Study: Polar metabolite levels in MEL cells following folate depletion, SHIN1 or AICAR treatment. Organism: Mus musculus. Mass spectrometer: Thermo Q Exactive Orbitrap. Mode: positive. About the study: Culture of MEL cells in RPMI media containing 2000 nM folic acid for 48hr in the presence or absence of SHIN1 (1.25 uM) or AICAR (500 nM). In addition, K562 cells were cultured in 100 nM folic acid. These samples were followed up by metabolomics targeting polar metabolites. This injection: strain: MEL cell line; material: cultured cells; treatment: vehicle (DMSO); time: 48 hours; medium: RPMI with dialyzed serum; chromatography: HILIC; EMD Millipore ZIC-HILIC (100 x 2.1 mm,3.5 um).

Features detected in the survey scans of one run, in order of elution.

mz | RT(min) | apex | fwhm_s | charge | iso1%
330.191 | 2.03 | 3.3e5 | 9 | - | -
272.222 | 2.03 | 3.1e5 | 9 | - | -
474.292 | 2.03 | 2.8e5 | 10 | - | -
298.056 | 2.03 | 2.7e5 | 7 | - | -
274.084 | 2.03 | 2.1e5 | 4 | - | -
265.155 | 2.04 | 1.3e6 | 9 | 1 | 21
319.144 | 2.04 | 4.8e5 | 12 | - | -
261.072 | 2.04 | 3.4e5 | 10 | - | -
454.294 | 2.04 | 2.9e5 | 13 | - | -
186.076 | 2.05 | 1.9e6 | 9 | - | -
604.355 | 2.05 | 1.2e6 | 10 | - | -
149.060 | 2.05 | 1.1e6 | 9 | - | -
531.330 | 2.05 | 1.0e6 | 17 | 1 | 30
758.602 | 2.05 | 9.0e5 | 16 | - | -
225.087 | 2.05 | 9.0e5 | 10 | - | -
330.337 | 2.05 | 8.5e5 | 16 | 1 | 22
483.365 | 2.05 | 8.4e5 | 16 | - | -
230.212 | 2.05 | 8.0e5 | 9 | - | -
648.381 | 2.05 | 7.7e5 | 10 | - | -
692.407 | 2.05 | 7.2e5 | 10 | - | -
256.045 | 2.05 | 4.9e5 | 7 | - | -
575.356 | 2.05 | 4.7e5 | 14 | - | -
112.039 | 2.05 | 4.6e5 | 10 | - | -
402.103 | 2.05 | 4.0e5 | 14 | - | -
515.335 | 2.05 | 3.1e5 | 7 | - | -
540.833 | 2.05 | 2.9e5 | 12 | - | -
267.061 | 2.05 | 2.9e5 | 7 | - | -
352.124 | 2.05 | 2.9e5 | 7 | - | -
267.207 | 2.05 | 2.8e5 | 10 | - | -
264.108 | 2.05 | 2.5e5 | 4 | - | -
326.108 | 2.05 | 2.4e5 | 7 | - | -
399.749 | 2.05 | 2.4e5 | 4 | - | -
320.207 | 2.05 | 2.2e5 | 12 | - | -
494.325 | 2.08 | 1.8e6 | 14 | 1 | 27
508.377 | 2.08 | 1.5e6 | 17 | - | -
564.359 | 2.08 | 1.3e6 | 10 | - | -
487.304 | 2.08 | 1.3e6 | 13 | 1 | 27
560.328 | 2.08 | 1.1e6 | 10 | - | -
812.672 | 2.08 | 1.0e6 | 51 | - | -
216.196 | 2.08 | 6.8e5 | 9 | - | -
794.630 | 2.08 | 6.4e5 | 19 | - | -
284.170 | 2.08 | 5.8e5 | 6 | - | -
152.048 | 2.08 | 5.4e5 | 20 | - | -
220.133 | 2.08 | 5.3e5 | 6 | - | -
241.082 | 2.08 | 5.3e5 | 10 | - | -
362.109 | 2.08 | 4.5e5 | 20 | - | -
324.093 | 2.08 | 4.2e5 | 9 | - | -
253.155 | 2.08 | 4.0e5 | 14 | - | -
337.155 | 2.08 | 4.0e5 | 9 | - | -
305.038 | 2.08 | 3.9e5 | 6 | - | -
480.346 | 2.08 | 3.8e5 | 16 | - | -
754.573 | 2.08 | 3.7e5 | 19 | - | -
233.066 | 2.08 | 3.5e5 | 6 | - | -
446.260 | 2.08 | 3.0e5 | 6 | - | -
355.166 | 2.08 | 3.0e5 | 6 | - | -
452.278 | 2.08 | 2.6e5 | 12 | - | -
290.160 | 2.08 | 2.5e5 | 7 | - | -
286.104 | 2.08 | 2.4e5 | 4 | - | -
342.212 | 2.08 | 2.2e5 | 3 | - | -
400.255 | 2.08 | 2.1e5 | 7 | - | -
281.196 | 2.08 | 2.1e5 | 6 | - | -
267.170 | 2.08 | 2.1e5 | 9 | - | -
335.107 | 2.08 | 8.4e5 | 9 | 1 | 26
518.320 | 2.08 | 4.6e5 | 16 | - | -
371.327 | 2.08 | 4.2e5 | 12 | 1 | 12
313.212 | 2.08 | 3.1e5 | 12 | 1 | 21
116.034 | 2.10 | 1.8e6 | 7 | - | -
216.051 | 2.10 | 1.6e6 | 10 | - | -
217.082 | 2.10 | 1.4e6 | 35 | - | -
468.309 | 2.10 | 1.2e6 | 12 | 1 | 29
223.181 | 2.10 | 1.1e6 | 12 | - | -
516.302 | 2.10 | 9.0e5 | 10 | 1 | 21
237.170 | 2.10 | 8.7e5 | 7 | - | -
193.082 | 2.10 | 8.0e5 | 6 | - | -
268.103 | 2.10 | 7.4e5 | 12 | - | -
510.393 | 2.10 | 7.1e5 | 17 | - | -
171.149 | 2.10 | 6.4e5 | 16 | - | -
320.098 | 2.10 | 6.0e5 | 19 | - | -
436.109 | 2.10 | 4.3e5 | 7 | - | -
759.605 | 2.10 | 3.9e5 | 7 | - | -
453.137 | 2.10 | 3.8e5 | 9 | - | -
297.072 | 2.10 | 3.7e5 | 7 | - | -
510.356 | 2.10 | 3.2e5 | 20 | - | -
275.076 | 2.10 | 2.9e5 | 10 | - | -
388.088 | 2.10 | 2.7e5 | 16 | - | -
365.302 | 2.10 | 2.6e5 | 10 | - | -
258.170 | 2.10 | 2.6e5 | 9 | - | -
271.129 | 2.10 | 2.5e5 | 4 | - | -
311.133 | 2.10 | 2.5e5 | 6 | - | -
354.094 | 2.10 | 2.4e5 | 6 | - | -
270.170 | 2.10 | 2.4e5 | 6 | - | -
298.186 | 2.10 | 2.4e5 | 7 | - | -
357.181 | 2.10 | 2.2e5 | 7 | - | -
280.139 | 2.10 | 2.2e5 | 6 | - | -
490.287 | 2.10 | 2.1e5 | 7 | - | -
254.065 | 2.11 | 6.0e5 | 10 | - | -
299.197 | 2.11 | 3.1e5 | 7 | - | -
443.277 | 2.13 | 1.1e6 | 12 | 1 | 22
182.045 | 2.13 | 9.9e5 | 7 | - | -
154.050 | 2.13 | 6.8e5 | 14 | - | -
